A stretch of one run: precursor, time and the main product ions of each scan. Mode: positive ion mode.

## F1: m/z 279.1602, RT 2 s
strong (>30%): 149.0228 167.0334 191.1048 247.0603 261.1120 279.1590
medium (5-30%): 186.9263 191.0862 233.1148 233.1521

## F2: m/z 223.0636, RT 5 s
strong (>30%): 223.0605
medium (5-30%): 63.9449 66.0570 76.0744 89.0602 110.0345 137.0186 163.0740 181.0848 195.0782

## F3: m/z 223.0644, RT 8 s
strong (>30%): 223.0616
medium (5-30%): 57.9344 83.9543 144.8920 163.0743 177.0524 177.0906 178.9351 211.8219

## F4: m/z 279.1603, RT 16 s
strong (>30%): 149.0226 167.0340 219.1014 261.1120
medium (5-30%): 78.9045 163.9694 201.0916 219.0654 233.0794 279.1609

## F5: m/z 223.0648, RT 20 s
strong (>30%): 223.0622
medium (5-30%): 163.0379 163.0762 177.0541 177.0904 191.0708 192.2025 195.0655 195.1166 205.0858

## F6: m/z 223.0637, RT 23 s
strong (>30%): 223.0621
medium (5-30%): 131.8323 135.0814 152.9998 163.0750 165.0938 177.0908 181.1027 195.1020 197.1546

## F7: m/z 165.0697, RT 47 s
strong (>30%): 165.0693
weak (<5%): 95.0854 109.0642 109.1011 119.0852 123.0796 137.0595 137.0961 147.0443 147.0800

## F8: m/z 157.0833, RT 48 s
strong (>30%): 157.0832
medium (5-30%): 97.0273 129.0689 142.0762 144.9646
weak (<5%): 74.8909 111.0793 126.9546 133.9491 151.9596

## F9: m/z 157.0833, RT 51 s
strong (>30%): 157.0831
medium (5-30%): 142.0765
weak (<5%): 97.0272 115.0573 125.8711 126.9540 129.0685 133.9493 144.9649 149.9929

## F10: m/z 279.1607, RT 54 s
strong (>30%): 149.0230 219.1008 279.1606
medium (5-30%): 191.1056 219.1372 233.1160 247.0949 261.1106 261.1473 277.0050

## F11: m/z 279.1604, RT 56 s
strong (>30%): 149.0227 219.1011 279.1597
medium (5-30%): 112.9865 173.8669 191.1062 251.1064 255.0515 261.1129 261.1481

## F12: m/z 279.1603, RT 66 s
strong (>30%): 149.0231 279.1591
medium (5-30%): 102.1141 108.0319 129.9028 133.9663 205.0847 219.1009 247.0966 253.2332

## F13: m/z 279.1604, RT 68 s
strong (>30%): 149.0227 219.1010 279.1596
medium (5-30%): 78.8885 97.0037 191.1062 201.0925 205.0841 233.1157 261.1109

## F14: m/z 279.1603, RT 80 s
strong (>30%): 149.0229
medium (5-30%): 101.1038 151.1103 167.0238 191.1042 201.0900 219.0997 233.1161 261.1111 279.1611

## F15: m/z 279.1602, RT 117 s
strong (>30%): 149.0229 279.1590
medium (5-30%): 119.0846 175.0761 191.1048 219.1011 219.1364 233.1144 260.9429 261.1477

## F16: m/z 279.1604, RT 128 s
strong (>30%): 149.0226
medium (5-30%): 123.8578 147.1562 192.9877 205.1216 219.1006 233.1158 245.1276 261.1475 279.1606

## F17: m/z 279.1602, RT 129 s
strong (>30%): 149.0229 279.1603
medium (5-30%): 74.0527 78.0911 103.9681 109.9826 191.1058 219.1000 226.8031 233.1162

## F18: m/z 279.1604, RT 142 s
strong (>30%): 149.0228 279.1591
medium (5-30%): 127.1021 132.0349 159.9953 173.1314 191.1041 204.0434 220.0980 261.1474

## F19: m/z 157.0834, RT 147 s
strong (>30%): 157.0831
weak (<5%): 78.0889 115.9642 126.9548 133.9497 133.9745 142.0774 144.9657 151.9605 152.8803

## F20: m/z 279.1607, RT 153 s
strong (>30%): 149.0225 279.1607
medium (5-30%): 78.0019 94.9602 134.0560 164.9199 185.0277 219.1008 233.1520

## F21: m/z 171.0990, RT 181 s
strong (>30%): 171.0987
weak (<5%): 50.9511 57.9430 76.0379 76.9765 80.9716 89.0703 111.0433 143.0841 156.0927

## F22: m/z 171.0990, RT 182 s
strong (>30%): 171.0990
weak (<5%): 60.9020 76.8906 89.0709 135.9595 143.0861 147.9452 156.0934 160.1775 168.1899

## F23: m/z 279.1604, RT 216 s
strong (>30%): 149.0221 219.0986 261.1089 261.1472
medium (5-30%): 74.1018 104.8707 141.8616 147.9991 173.0948 201.0891

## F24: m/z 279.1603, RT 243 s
strong (>30%): 149.0225
medium (5-30%): 53.0439 78.0176 79.0885 127.1234 194.2274 207.1485 219.0564 219.1013 224.2657

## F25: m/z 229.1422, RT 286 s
strong (>30%): 229.1399
medium (5-30%): 151.0387 212.1639
weak (<5%): 65.9985 78.0675 82.0757 105.0325 192.8603 206.8994 220.2815

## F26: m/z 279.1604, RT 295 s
strong (>30%): 149.0230
medium (5-30%): 73.9734 83.8869 85.0647 98.9795 106.0035 180.1630 201.0903 224.2800 266.2340

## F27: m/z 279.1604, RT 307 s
strong (>30%): 149.0226
medium (5-30%): 60.0191 71.0376 159.1139 173.0967 174.2082 185.0277 191.1047 200.8594 263.1295

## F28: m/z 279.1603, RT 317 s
strong (>30%): 149.0229
medium (5-30%): 64.0857 81.0418 88.9437 119.8539 140.9768 150.8052 219.0563 221.1149 260.7874

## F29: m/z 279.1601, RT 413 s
strong (>30%): 149.0227 219.1006 261.1113 261.1478 279.1580
medium (5-30%): 86.0705 170.0710 207.2460 224.2221 253.1428

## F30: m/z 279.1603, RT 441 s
strong (>30%): 149.0224 279.1575
medium (5-30%): 69.0332 108.0539 123.8716 137.0165 152.0251 186.8652 275.0512

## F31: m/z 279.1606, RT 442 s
strong (>30%): 149.0235
medium (5-30%): 73.9211 94.8795 113.8554 115.8703 125.8790 213.0582 218.9164 219.1016 219.1348

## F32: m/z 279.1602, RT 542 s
strong (>30%): 149.0230
medium (5-30%): 101.0692 112.8873 127.8621 149.9941 151.9081 152.0236 169.2060 228.9603 234.1129

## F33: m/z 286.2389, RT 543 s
strong (>30%): 254.2111
medium (5-30%): 56.0105 68.0420 71.9837 90.0955 93.1037 191.1778 195.0327 208.2063 258.1848

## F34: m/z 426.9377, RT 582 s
strong (>30%): 426.9364
medium (5-30%): 50.9565 68.8893 118.1396 135.0406 214.2514 228.8592 280.1530 351.4151 363.1394

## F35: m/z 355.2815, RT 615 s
strong (>30%): 355.2831
medium (5-30%): 355.2460
weak (<5%): 354.3731 355.1617 355.1989 355.2159 355.3617

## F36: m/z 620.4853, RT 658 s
strong (>30%): 376.3174 620.4838
medium (5-30%): 267.1556 377.3208
weak (<5%): 68.9419 266.1719

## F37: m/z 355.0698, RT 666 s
strong (>30%): 91.0569 268.9777 285.0089 303.0194 355.0691
medium (5-30%): 73.0464 114.0729 286.9882 304.9986

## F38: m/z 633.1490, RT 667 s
strong (>30%): 266.1716 633.1473
medium (5-30%): 248.1610 250.1768 406.2906
weak (<5%): 264.2669 390.2959 475.3497

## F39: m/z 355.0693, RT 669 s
strong (>30%): 91.0568 268.9772 285.0085 303.0198 355.0716
medium (5-30%): 73.0468 114.0726 286.9876

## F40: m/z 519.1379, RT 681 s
strong (>30%): 281.2941 299.0600
medium (5-30%): 171.1920 177.8414 453.3014 468.2374

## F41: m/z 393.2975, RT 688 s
strong (>30%): 393.2989
medium (5-30%): 60.0160 60.9083 65.0701 92.1197 105.0173 226.1710 292.1568 310.2179 372.4303

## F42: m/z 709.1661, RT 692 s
strong (>30%): 709.1662
weak (<5%): 78.9066 91.9480 146.8749 185.8171 239.7565 355.9750 559.9243 621.8036 703.0120

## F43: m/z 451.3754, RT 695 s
strong (>30%): 361.3261 451.3775
medium (5-30%): 359.3113
weak (<5%): 360.3221 405.3170

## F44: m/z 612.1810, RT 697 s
strong (>30%): 91.0569 239.0943 299.0610 301.0584 355.0690 356.0696 357.0670
medium (5-30%): 167.0549 241.0916 285.0086

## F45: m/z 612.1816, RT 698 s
strong (>30%): 91.0569 167.0550 239.0943 299.0609 301.0585 355.0689 356.0696 357.0670
medium (5-30%): 241.0914 285.0085

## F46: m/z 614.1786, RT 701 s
strong (>30%): 91.0570 241.0911 301.0584 356.0719 357.0673 358.0690 359.0645
medium (5-30%): 167.0552 239.0938 240.0947

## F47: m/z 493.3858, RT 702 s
strong (>30%): 493.3859
medium (5-30%): 381.2583 433.3636
weak (<5%): 149.9326 369.0165 393.1105 440.8276 457.0265 468.0848 473.9677

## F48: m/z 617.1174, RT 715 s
strong (>30%): 617.1163
weak (<5%): 185.0237 242.1549 464.3105 473.2513 533.6561

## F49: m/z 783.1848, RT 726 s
strong (>30%): 783.1836
weak (<5%): 86.9082 87.0191 87.0244 134.9652 198.0868 449.7608 470.9419 586.0584 776.7501

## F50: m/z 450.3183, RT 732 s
strong (>30%): 360.3226 450.3181
medium (5-30%): 50.0353 358.3073 404.3108

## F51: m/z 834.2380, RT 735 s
strong (>30%): 167.0549 239.0945 299.0610 300.0610 301.0581 355.0695 356.0700 357.0670 359.0276
medium (5-30%): 361.0251

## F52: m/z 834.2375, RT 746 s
strong (>30%): 167.0551 225.0420 239.0939 299.0607 300.0604 301.0578 355.0682 356.0698 357.0656 359.0269

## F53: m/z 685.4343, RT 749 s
strong (>30%): 685.4333
weak (<5%): 685.1591 685.2235 685.2878 685.3329

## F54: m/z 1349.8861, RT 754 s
strong (>30%): 685.4330 686.4347 687.4390
medium (5-30%): 237.9757 306.9975 442.2879 519.1436 681.2210 840.3822 874.3286

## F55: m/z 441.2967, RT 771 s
strong (>30%): 441.3026
medium (5-30%): 315.1550
weak (<5%): 171.0040 189.0141 204.8434 276.7227 304.9807 329.1687 361.2950 435.8888

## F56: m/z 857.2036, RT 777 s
strong (>30%): 857.2017
weak (<5%): 62.9376 95.1327 185.0219 431.3351 487.2086 588.5747 610.6476 809.5371 819.6616

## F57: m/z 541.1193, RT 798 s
strong (>30%): 541.1185
weak (<5%): 61.9305 256.2625 283.2836 284.2888 311.2959 337.1400 352.3237 373.8326 397.8482

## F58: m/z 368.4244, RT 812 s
strong (>30%): 368.4237
medium (5-30%): 368.2475 368.3328
weak (<5%): 368.0648 368.1502 368.3826

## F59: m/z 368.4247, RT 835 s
strong (>30%): 368.4238
medium (5-30%): 368.2473 368.3322
weak (<5%): 368.0645 368.1447 368.3827

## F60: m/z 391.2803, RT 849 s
strong (>30%): 149.0228
medium (5-30%): 86.1067 167.0328 348.8101 366.1934

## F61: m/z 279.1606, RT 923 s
strong (>30%): 149.0230 233.1160 261.1141 279.1601
medium (5-30%): 53.0035 129.0304 173.0961 215.1056 261.1505 269.1373

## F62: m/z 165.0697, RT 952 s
strong (>30%): 165.0693
weak (<5%): 109.0645 109.1012 119.0854 123.0435 123.0801 137.0594 137.0956 147.0430 147.0798

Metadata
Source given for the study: environmental samples
Instrument: Q Exactive
Setting: GOSHIP cruise, Pacific, deep water (>500 m)
Material: deep seawater dissolved organic matter
Title: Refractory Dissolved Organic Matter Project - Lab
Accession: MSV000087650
